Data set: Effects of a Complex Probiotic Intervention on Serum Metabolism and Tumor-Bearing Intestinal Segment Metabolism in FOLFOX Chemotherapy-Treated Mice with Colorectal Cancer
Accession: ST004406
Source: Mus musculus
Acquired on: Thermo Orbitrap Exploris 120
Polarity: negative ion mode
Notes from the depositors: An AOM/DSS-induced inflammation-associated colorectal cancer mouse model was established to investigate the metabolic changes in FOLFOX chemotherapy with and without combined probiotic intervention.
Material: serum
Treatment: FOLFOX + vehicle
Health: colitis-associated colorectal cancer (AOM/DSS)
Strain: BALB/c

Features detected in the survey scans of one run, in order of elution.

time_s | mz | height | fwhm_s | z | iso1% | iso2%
134 | 243.899 | 6.3e4 | 12 | - | - | -
134 | 224.107 | 6.3e4 | 3 | - | - | -
134 | 100.022 | 5.5e4 | 4 | - | - | -
134 | 157.011 | 5.0e4 | 6 | - | - | -
134 | 268.097 | 4.7e4 | 3 | - | - | -
135 | 263.113 | 4.1e5 | 3 | - | - | -
135 | 115.020 | 3.8e5 | 5 | - | - | -
135 | 117.055 | 1.9e5 | 4 | - | - | -
135 | 235.038 | 1.2e5 | 2 | - | - | -
135 | 165.076 | 7.9e4 | 3 | - | - | -
135 | 263.094 | 7.8e4 | 4 | - | - | -
135 | 258.134 | 6.0e4 | 3 | - | - | -
135 | 213.007 | 5.9e4 | 3 | - | - | -
135 | 248.132 | 5.5e4 | 3 | - | - | -
135 | 211.946 | 4.8e4 | 11 | - | - | -
135 | 144.012 | 4.6e4 | 5 | - | - | -
135 | 192.856 | 4.6e4 | 7 | - | - | -
135 | 73.029 | 8.7e5 | 4 | - | - | -
135 | 214.076 | 6.2e5 | 3 | - | - | -
135 | 509.238 | 2.8e5 | 4 | 1 | 27 | -
135 | 540.329 | 1.5e5 | 4 | 1 | 33 | -
135 | 284.124 | 8.9e4 | 3 | - | - | -
135 | 802.557 | 6.5e4 | 4 | - | - | -
135 | 169.834 | 4.6e4 | 16 | - | - | -
135 | 564.329 | 4.0e4 | 3 | - | - | -
135 | 315.162 | 3.9e4 | 4 | - | - | -
136 | 242.077 | 9.8e5 | 4 | 1 | 11 | -
136 | 231.067 | 2.1e5 | 6 | - | - | -
136 | 202.987 | 2.0e5 | 6 | - | - | -
136 | 127.001 | 1.7e5 | 7 | - | - | -
136 | 301.020 | 1.6e5 | 4 | - | - | -
136 | 218.121 | 1.5e5 | 3 | - | - | -
136 | 395.099 | 1.3e5 | 4 | - | - | -
136 | 568.361 | 1.2e5 | 5 | - | - | -
136 | 158.118 | 1.1e5 | 4 | - | - | -
136 | 299.076 | 9.1e4 | 3 | - | - | -
136 | 288.083 | 8.9e4 | 3 | - | - | -
136 | 162.982 | 8.7e4 | 41 | - | - | -
136 | 350.064 | 8.1e4 | 3 | - | - | -
136 | 188.971 | 7.9e4 | 3 | - | - | -
136 | 189.113 | 6.8e4 | 3 | - | - | -
136 | 160.061 | 6.7e4 | 3 | - | - | -
136 | 127.948 | 6.4e4 | 17 | - | - | -
136 | 747.564 | 6.3e4 | 4 | - | - | -
136 | 830.589 | 5.8e4 | 4 | - | - | -
136 | 142.975 | 5.5e4 | 6 | - | - | -
137 | 306.057 | 2.0e6 | 4 | 1 | 8 | -
137 | 269.066 | 9.0e5 | 3 | - | - | -
137 | 328.039 | 6.7e5 | 4 | 1 | 9 | -
137 | 188.092 | 4.5e5 | 4 | - | - | -
137 | 153.030 | 1.7e5 | 4 | - | - | -
137 | 344.013 | 1.4e5 | 4 | - | - | -
137 | 487.131 | 1.3e5 | 3 | - | - | -
137 | 183.041 | 1.2e5 | 4 | - | - | -
137 | 312.072 | 1.1e5 | 4 | - | - | -
137 | 332.061 | 1.0e5 | 2 | - | - | -
137 | 367.083 | 9.6e4 | 2 | - | - | -
137 | 523.253 | 7.2e4 | 3 | - | - | -
137 | 355.075 | 6.2e4 | 4 | - | - | -
137 | 509.112 | 6.1e4 | 3 | - | - | -
137 | 246.980 | 5.9e4 | 37 | - | - | -
137 | 302.098 | 5.5e4 | 4 | - | - | -
137 | 265.043 | 5.5e4 | 3 | - | - | -
137 | 244.058 | 5.4e4 | 4 | - | - | -
137 | 132.012 | 5.4e4 | 4 | - | - | -
137 | 303.017 | 5.3e4 | 4 | - | - | -
137 | 316.994 | 5.2e4 | 4 | - | - | -
137 | 187.009 | 4.6e4 | 5 | - | - | -
137 | 272.128 | 1.5e5 | 4 | - | - | -
137 | 335.124 | 1.0e5 | 4 | - | - | -
137 | 175.097 | 7.0e4 | 3 | - | - | -
137 | 249.185 | 5.9e4 | 4 | - | - | -
137 | 257.102 | 3.8e4 | 4 | - | - | -
138 | 697.355 | 1.3e5 | 3 | 1 | 31 | -
138 | 401.181 | 1.2e5 | 3 | - | - | -
138 | 393.264 | 1.0e5 | 4 | - | - | -
138 | 190.858 | 6.1e4 | 12 | - | - | -
138 | 170.833 | 5.3e4 | 4 | - | - | -
139 | 556.360 | 1.6e5 | 3 | - | - | -
139 | 271.191 | 9.4e4 | 9 | - | - | -
139 | 346.140 | 4.5e4 | 3 | - | - | -
139 | 182.988 | 4.1e4 | 24 | - | - | -
139 | 255.046 | 4.1e4 | 27 | - | - | -
140 | 217.052 | 8.1e5 | 9 | 1 | 8 | -
140 | 357.213 | 2.1e5 | 3 | - | - | -
140 | 307.154 | 1.4e5 | 4 | - | - | -
140 | 263.165 | 7.7e4 | 4 | - | - | -
140 | 167.013 | 6.9e4 | 3 | - | - | -
140 | 216.980 | 2.0e6 | 4 | 1 | 7 | 4
140 | 119.035 | 6.3e5 | 9 | 1 | 4 | -
140 | 137.024 | 2.7e5 | 4 | - | - | -
140 | 216.055 | 2.0e5 | 9 | - | - | -
140 | 220.064 | 2.0e5 | 4 | - | - | -
140 | 282.988 | 1.9e5 | 6 | - | - | -
140 | 298.962 | 1.8e5 | 5 | - | - | -
140 | 843.657 | 1.1e5 | 3 | - | - | -
140 | 274.104 | 6.5e4 | 15 | - | - | -
140 | 367.966 | 3.9e4 | 4 | - | - | -
140 | 186.088 | 3.7e4 | 9 | - | - | -
141 | 261.007 | 1.4e6 | 5 | 1 | 11 | 4
141 | 205.028 | 3.9e5 | 16 | 1 | 9 | -
141 | 494.096 | 3.3e5 | 4 | 1 | 20 | -
141 | 252.978 | 2.2e5 | 4 | - | - | -
141 | 268.952 | 1.7e5 | 4 | - | - | -
141 | 315.974 | 1.7e5 | 4 | - | - | -
141 | 353.929 | 1.5e5 | 4 | - | - | -
141 | 410.200 | 1.1e5 | 4 | - | - | -
141 | 194.045 | 1.0e5 | 5 | - | - | -
141 | 379.211 | 9.0e4 | 3 | - | - | -
141 | 337.955 | 8.6e4 | 4 | - | - | -
141 | 151.039 | 6.3e4 | 5 | - | - | -
141 | 253.049 | 5.9e4 | 3 | - | - | -
141 | 331.948 | 5.7e4 | 4 | - | - | -
141 | 415.196 | 4.7e4 | 4 | - | - | -
141 | 381.227 | 4.2e4 | 6 | - | - | -
141 | 175.035 | 4.0e4 | 11 | - | - | -
142 | 141.016 | 1.5e6 | 6 | - | - | -
142 | 277.073 | 4.2e5 | 10 | 1 | 8 | -
142 | 510.091 | 2.8e5 | 3 | 1 | 24 | -
142 | 194.905 | 1.0e5 | 6 | - | - | -
142 | 276.077 | 1.0e5 | 11 | - | - | -
142 | 267.159 | 8.9e4 | 5 | - | - | -
142 | 307.083 | 8.6e4 | 8 | - | - | -
142 | 223.170 | 5.3e4 | 6 | - | - | -
143 | 269.175 | 3.0e5 | 4 | 1 | 18 | -
143 | 227.103 | 1.1e5 | 4 | - | - | -
143 | 412.215 | 7.9e4 | 4 | - | - | -
143 | 686.329 | 6.0e4 | 4 | - | - | -
143 | 521.238 | 1.7e5 | 3 | - | - | -
143 | 432.184 | 1.0e5 | 3 | - | - | -
143 | 388.194 | 9.5e4 | 4 | - | - | -
143 | 662.329 | 5.7e4 | 5 | - | - | -
143 | 642.361 | 5.1e4 | 3 | - | - | -
144 | 257.175 | 2.6e5 | 6 | - | - | -
144 | 190.071 | 4.2e4 | 4 | - | - | -
145 | 283.077 | 1.5e6 | 6 | 1 | 9 | 2
145 | 256.058 | 3.7e5 | 6 | 1 | 13 | 39
145 | 132.867 | 2.6e5 | 28 | - | - | -
145 | 134.865 | 1.8e5 | 25 | - | - | -
145 | 186.077 | 1.4e5 | 4 | - | - | -
145 | 367.104 | 7.7e4 | 8 | - | - | -
145 | 295.154 | 6.1e4 | 4 | - | - | -
145 | 220.082 | 5.4e4 | 7 | - | - | -
145 | 188.082 | 5.5e5 | 5 | 1 | 13 | -
145 | 215.032 | 5.3e5 | 9 | 1 | 8 | 33
145 | 242.051 | 4.9e5 | 9 | 1 | 6 | -
145 | 230.103 | 6.6e4 | 4 | - | - | -
145 | 507.222 | 5.0e4 | 3 | - | - | -
145 | 251.078 | 4.7e4 | 4 | - | - | -
145 | 101.060 | 4.6e4 | 7 | - | - | -
145 | 638.329 | 4.4e4 | 6 | - | - | -
146 | 285.093 | 4.6e5 | 3 | 1 | 9 | -
146 | 386.200 | 2.4e5 | 4 | 1 | 21 | -
146 | 525.033 | 1.3e5 | 3 | - | - | -
146 | 175.097 | 1.1e5 | 3 | - | - | -
146 | 144.103 | 6.2e4 | 3 | - | - | -
146 | 614.330 | 4.9e4 | 4 | - | - | -
147 | 258.074 | 1.6e5 | 3 | - | - | -
147 | 222.098 | 1.2e5 | 3 | - | - | -
147 | 273.090 | 8.6e4 | 3 | - | - | -
147 | 236.078 | 8.1e4 | 4 | - | - | -
148 | 141.016 | 1.7e6 | 7 | - | - | -
148 | 130.051 | 8.6e5 | 4 | 1 | 5 | -
148 | 384.184 | 5.9e5 | 3 | 1 | 18 | -
148 | 643.287 | 3.2e5 | 2 | - | - | -
148 | 261.087 | 1.7e5 | 4 | - | - | -
148 | 88.040 | 1.6e5 | 4 | - | - | -
148 | 701.290 | 1.4e5 | 2 | - | - | -
148 | 238.020 | 1.1e5 | 4 | - | - | -
148 | 300.119 | 7.4e4 | 5 | - | - | -
148 | 327.071 | 6.8e4 | 5 | - | - | -
148 | 147.066 | 6.7e4 | 12 | - | - | -
148 | 283.029 | 6.3e4 | 12 | - | - | -
148 | 229.048 | 5.0e4 | 3 | - | - | -
148 | 537.233 | 2.0e6 | 4 | 1 | 31 | 8
148 | 314.064 | 1.2e6 | 13 | 1 | 11 | -
148 | 103.035 | 9.9e5 | 10 | - | - | -
148 | 253.092 | 5.8e5 | 4 | 1 | 11 | -
148 | 599.319 | 5.6e5 | 3 | - | - | -
148 | 193.071 | 3.3e5 | 4 | - | - | -
148 | 336.072 | 2.1e5 | 3 | - | - | -
148 | 202.108 | 1.2e5 | 5 | - | - | -
148 | 188.092 | 1.0e5 | 4 | - | - | -
148 | 136.863 | 7.3e4 | 31 | - | - | -
148 | 274.092 | 7.0e4 | 3 | - | - | -
148 | 291.088 | 7.0e4 | 4 | - | - | -
148 | 459.092 | 5.9e4 | 3 | - | - | -
149 | 258.113 | 2.1e5 | 4 | - | - | -
149 | 321.108 | 1.5e5 | 4 | - | - | -
150 | 595.287 | 9.9e5 | 2 | - | - | -
150 | 216.066 | 6.7e5 | 3 | 1 | 14 | -
150 | 429.082 | 2.5e5 | 3 | - | - | -
150 | 282.988 | 1.1e5 | 4 | - | - | -
150 | 172.076 | 7.5e4 | 3 | - | - | -
150 | 345.984 | 7.2e4 | 3 | - | - | -
150 | 540.101 | 6.9e4 | 4 | - | - | -
150 | 383.940 | 6.7e4 | 4 | - | - | -
150 | 524.107 | 5.9e4 | 4 | - | - | -
150 | 515.240 | 4.6e4 | 3 | - | - | -
150 | 367.966 | 4.5e4 | 4 | - | - | -
150 | 288.017 | 2.1e5 | 4 | - | - | -
151 | 382.168 | 6.7e4 | 4 | - | - | -
151 | 568.266 | 5.4e4 | 9 | - | - | -
152 | 643.287 | 1.4e6 | 3 | 1 | 36 | -
152 | 212.023 | 3.2e5 | 4 | - | - | -
152 | 360.184 | 1.8e5 | 3 | - | - | -
152 | 374.076 | 1.2e5 | 3 | - | - | -
152 | 544.266 | 1.0e5 | 8 | - | - | -
152 | 299.186 | 7.0e4 | 4 | - | - | -
152 | 362.049 | 6.2e4 | 9 | - | - | -
152 | 489.971 | 6.0e4 | 3 | - | - | -
152 | 359.150 | 5.9e4 | 4 | - | - | -
152 | 157.086 | 3.7e4 | 7 | - | - | -
153 | 141.016 | 2.2e6 | 11 | - | - | -
153 | 103.035 | 1.6e6 | 11 | - | - | -
153 | 109.040 | 7.7e5 | 23 | 1 | 7 | -
153 | 701.290 | 4.6e5 | 3 | - | - | -
153 | 316.061 | 4.0e5 | 13 | 1 | 17 | -
153 | 106.041 | 3.6e5 | 29 | - | - | -
153 | 704.264 | 3.4e5 | 3 | - | - | -
153 | 139.026 | 2.4e5 | 3 | - | - | -
153 | 102.038 | 2.3e5 | 19 | - | - | -
153 | 165.005 | 2.3e5 | 4 | - | - | -
153 | 327.217 | 1.9e5 | 4 | - | - | -
153 | 267.993 | 1.9e5 | 5 | - | - | -
153 | 462.110 | 1.8e5 | 3 | - | - | -
153 | 125.900 | 1.8e5 | 47 | - | - | -
153 | 140.010 | 1.7e5 | 4 | - | - | -
153 | 145.014 | 1.6e5 | 11 | - | - | -
153 | 96.020 | 1.4e5 | 3 | - | - | -
153 | 300.119 | 1.4e5 | 3 | - | - | -
153 | 184.012 | 1.3e5 | 3 | - | - | -
153 | 395.099 | 1.3e5 | 3 | - | - | -
153 | 308.077 | 1.2e5 | 3 | - | - | -
153 | 367.038 | 1.2e5 | 3 | - | - | -
153 | 194.905 | 1.2e5 | 4 | - | - | -
153 | 95.025 | 1.2e5 | 33 | - | - | -
153 | 253.144 | 1.0e5 | 6 | - | - | -
153 | 319.093 | 8.9e4 | 3 | - | - | -
153 | 226.986 | 8.7e4 | 5 | - | - | -
153 | 446.115 | 7.8e4 | 3 | - | - | -
153 | 97.004 | 7.8e4 | 3 | - | - | -
153 | 99.008 | 7.7e4 | 4 | - | - | -
153 | 389.020 | 7.4e4 | 4 | - | - | -
153 | 404.994 | 7.1e4 | 3 | 1 | 42 | -
153 | 200.042 | 6.7e4 | 6 | - | - | -
153 | 300.951 | 5.7e4 | 4 | - | - | -
153 | 157.036 | 5.3e4 | 6 | - | - | -
153 | 158.939 | 4.9e4 | 19 | - | - | -
153 | 419.104 | 4.8e4 | 3 | - | - | -
153 | 277.103 | 4.8e4 | 5 | - | - | -
153 | 255.250 | 4.5e4 | 32 | - | - | -
153 | 365.196 | 4.5e4 | 4 | - | - | -
153 | 401.181 | 4.4e4 | 4 | - | - | -
153 | 135.971 | 4.1e4 | 5 | - | - | -
153 | 90.009 | 4.1e4 | 16 | - | - | -
153 | 278.220 | 4.0e4 | 9 | - | - | -
153 | 229.065 | 3.7e4 | 19 | - | - | -
153 | 358.168 | 1.5e6 | 4 | 1 | 17 | 4
153 | 598.306 | 3.4e5 | 4 | - | - | -
153 | 173.026 | 3.2e5 | 4 | - | - | -
153 | 215.082 | 2.4e5 | 4 | - | - | -
153 | 172.029 | 7.0e4 | 3 | - | - | -
154 | 158.020 | 4.7e4 | 6 | - | - | -
154 | 159.010 | 4.3e4 | 3 | - | - | -
155 | 345.039 | 4.5e5 | 3 | - | - | -
155 | 204.029 | 3.1e5 | 6 | 1 | 9 | -
155 | 254.014 | 1.9e5 | 16 | - | - | -
155 | 160.040 | 1.6e5 | 6 | - | - | -
155 | 381.227 | 7.5e4 | 4 | - | - | -
155 | 206.045 | 7.1e4 | 5 | - | - | -
155 | 225.149 | 6.8e4 | 3 | - | - | -
155 | 303.094 | 6.6e4 | 4 | - | - | -
155 | 330.030 | 5.4e4 | 5 | - | - | -
155 | 148.970 | 4.1e4 | 11 | - | - | -
155 | 343.071 | 2.1e6 | 3 | 1 | 22 | -
155 | 571.287 | 8.0e5 | 3 | 1 | 30 | -
155 | 322.060 | 2.6e5 | 4 | 1 | 14 | -
155 | 309.057 | 1.8e5 | 8 | - | - | -
155 | 243.159 | 1.5e5 | 6 | - | - | -
155 | 279.046 | 1.5e5 | 6 | - | - | -
155 | 339.067 | 1.2e5 | 11 | - | - | -
155 | 262.048 | 1.1e5 | 5 | - | - | -
155 | 264.090 | 6.0e4 | 5 | - | - | -
155 | 245.084 | 6.0e4 | 3 | - | - | -
155 | 404.063 | 5.9e4 | 5 | - | - | -
155 | 525.269 | 5.8e4 | 2 | - | - | -
155 | 300.038 | 5.7e4 | 3 | - | - | -
155 | 165.068 | 5.2e4 | 5 | - | - | -
155 | 236.004 | 5.1e4 | 15 | - | - | -
155 | 284.061 | 5.0e4 | 3 | - | - | -
155 | 425.123 | 4.1e4 | 5 | - | - | -
155 | 402.088 | 3.9e4 | 6 | - | - | -
156 | 249.048 | 4.1e5 | 4 | - | - | -
156 | 307.093 | 3.9e5 | 3 | - | - | -
156 | 246.074 | 3.2e5 | 5 | 1 | 14 | -
156 | 245.038 | 3.2e5 | 2 | - | - | -
156 | 146.045 | 2.0e5 | 3 | - | - | -
156 | 351.131 | 1.2e5 | 3 | - | - | -
156 | 286.002 | 7.7e4 | 3 | - | - | -
157 | 216.087 | 3.4e5 | 3 | - | - | -
157 | 116.035 | 3.1e5 | 3 | - | - | -
157 | 356.153 | 3.0e5 | 3 | - | - | -
157 | 327.191 | 2.4e5 | 3 | - | - | -
157 | 423.161 | 2.3e5 | 3 | - | - | -
157 | 439.156 | 2.0e5 | 3 | - | - | -
157 | 432.249 | 1.8e5 | 3 | - | - | -
157 | 443.166 | 1.8e5 | 4 | - | - | -
157 | 74.024 | 1.3e5 | 3 | - | - | -
157 | 284.081 | 9.5e4 | 5 | - | - | -
157 | 265.022 | 8.0e4 | 3 | - | - | -
157 | 407.130 | 7.1e4 | 3 | - | - | -
157 | 87.045 | 6.7e4 | 6 | - | - | -
157 | 163.024 | 6.2e4 | 6 | - | - | -
157 | 252.098 | 5.4e4 | 4 | - | - | -
157 | 134.047 | 4.4e4 | 13 | - | - | -
157 | 351.073 | 4.2e4 | 5 | - | - | -
157 | 157.025 | 4.2e4 | 7 | - | - | -
157 | 241.144 | 3.8e4 | 4 | - | - | -
157 | 119.034 | 1.7e6 | 4 | 1 | 4 | -
157 | 278.087 | 1.2e6 | 6 | 1 | 11 | -
157 | 385.160 | 8.9e5 | 3 | 1 | 20 | -
157 | 366.202 | 5.1e5 | 3 | - | - | -
157 | 228.083 | 4.9e5 | 3 | - | - | -
157 | 293.207 | 4.9e5 | 3 | - | - | -
157 | 330.166 | 4.5e5 | 3 | - | - | -
157 | 260.077 | 4.5e5 | 13 | - | - | -
157 | 369.177 | 3.8e5 | 3 | - | - | -
157 | 214.108 | 3.8e5 | 10 | - | - | -
157 | 230.081 | 3.2e5 | 3 | - | - | -
157 | 256.058 | 3.0e5 | 4 | - | - | -
157 | 340.124 | 2.9e5 | 3 | - | - | -
157 | 427.171 | 2.7e5 | 3 | - | - | -
157 | 285.085 | 2.4e5 | 3 | - | - | -
157 | 174.076 | 2.4e5 | 4 | - | - | -
157 | 364.281 | 2.3e5 | 2 | - | - | -
157 | 75.008 | 2.2e5 | 9 | - | - | -
157 | 262.092 | 2.1e5 | 5 | - | - | -
157 | 398.265 | 2.0e5 | 3 | - | - | -
157 | 283.163 | 1.9e5 | 3 | - | - | -
157 | 197.092 | 1.7e5 | 22 | - | - | -
157 | 288.060 | 1.6e5 | 4 | - | - | -
157 | 317.147 | 1.5e5 | 3 | - | - | -
157 | 228.063 | 1.4e5 | 4 | - | - | -
157 | 359.149 | 1.3e5 | 3 | - | - | -
157 | 342.158 | 1.2e5 | 2 | - | - | -
157 | 299.097 | 1.2e5 | 3 | - | - | -
157 | 236.104 | 1.1e5 | 11 | - | - | -
157 | 306.085 | 1.1e5 | 7 | - | - | -
157 | 99.028 | 1.0e5 | 14 | - | - | -
157 | 215.109 | 1.0e5 | 4 | - | - | -
157 | 175.097 | 1.0e5 | 3 | - | - | -
157 | 286.964 | 1.0e5 | 3 | - | - | -
157 | 294.178 | 1.0e5 | 7 | - | - | -
157 | 382.134 | 1.0e5 | 3 | - | - | -
157 | 140.035 | 9.0e4 | 6 | - | - | -
157 | 225.064 | 8.3e4 | 5 | - | - | -
157 | 301.058 | 8.3e4 | 3 | - | - | -
157 | 258.055 | 8.2e4 | 5 | - | - | -
157 | 288.962 | 8.2e4 | 3 | - | - | -
157 | 242.175 | 7.9e4 | 4 | - | - | -
157 | 286.182 | 7.8e4 | 3 | - | - | -
157 | 246.061 | 7.3e4 | 4 | - | - | -
157 | 304.033 | 7.1e4 | 4 | - | - | -
157 | 177.040 | 7.0e4 | 6 | - | - | -
157 | 156.066 | 6.9e4 | 4 | - | - | -
157 | 217.107 | 6.7e4 | 5 | - | - | -
157 | 408.131 | 6.5e4 | 3 | - | - | -
157 | 361.070 | 6.3e4 | 3 | - | - | -
157 | 220.082 | 6.1e4 | 3 | - | - | -
157 | 226.074 | 6.0e4 | 3 | - | - | -
157 | 204.079 | 5.9e4 | 3 | - | - | -
157 | 393.133 | 5.9e4 | 3 | - | - | -
157 | 249.025 | 5.6e4 | 9 | - | - | -
157 | 333.121 | 5.6e4 | 3 | - | - | -
157 | 226.087 | 5.2e4 | 4 | - | - | -
157 | 310.124 | 4.7e4 | 5 | - | - | -
157 | 297.170 | 4.7e4 | 6 | - | - | -
157 | 306.048 | 4.2e4 | 8 | - | - | -
157 | 99.021 | 4.0e4 | 15 | - | - | -
158 | 344.134 | 1.9e6 | 4 | 1 | 16 | 3
158 | 152.995 | 1.9e6 | 3 | - | - | -
158 | 189.066 | 1.4e6 | 5 | 1 | 12 | -
158 | 179.055 | 9.4e5 | 5 | 1 | 7 | -
158 | 366.108 | 5.8e5 | 5 | - | - | -
158 | 158.082 | 4.8e5 | 3 | - | - | -
158 | 288.075 | 4.1e5 | 5 | 1 | 13 | -
158 | 212.090 | 4.0e5 | 4 | - | - | -
158 | 307.083 | 3.9e5 | 5 | 1 | 9 | -
158 | 274.002 | 3.9e5 | 3 | - | - | -
158 | 87.020 | 2.9e5 | 5 | - | - | -
158 | 200.092 | 2.6e5 | 7 | - | - | -
158 | 191.019 | 2.3e5 | 10 | - | - | -
158 | 310.150 | 2.3e5 | 4 | - | - | -
158 | 383.145 | 1.9e5 | 3 | - | - | -
158 | 319.090 | 1.7e5 | 2 | - | - | -
158 | 159.040 | 1.7e5 | 7 | - | - | -
158 | 99.008 | 1.7e5 | 4 | - | - | -
158 | 377.101 | 1.4e5 | 3 | - | - | -
158 | 272.098 | 1.3e5 | 9 | - | - | -
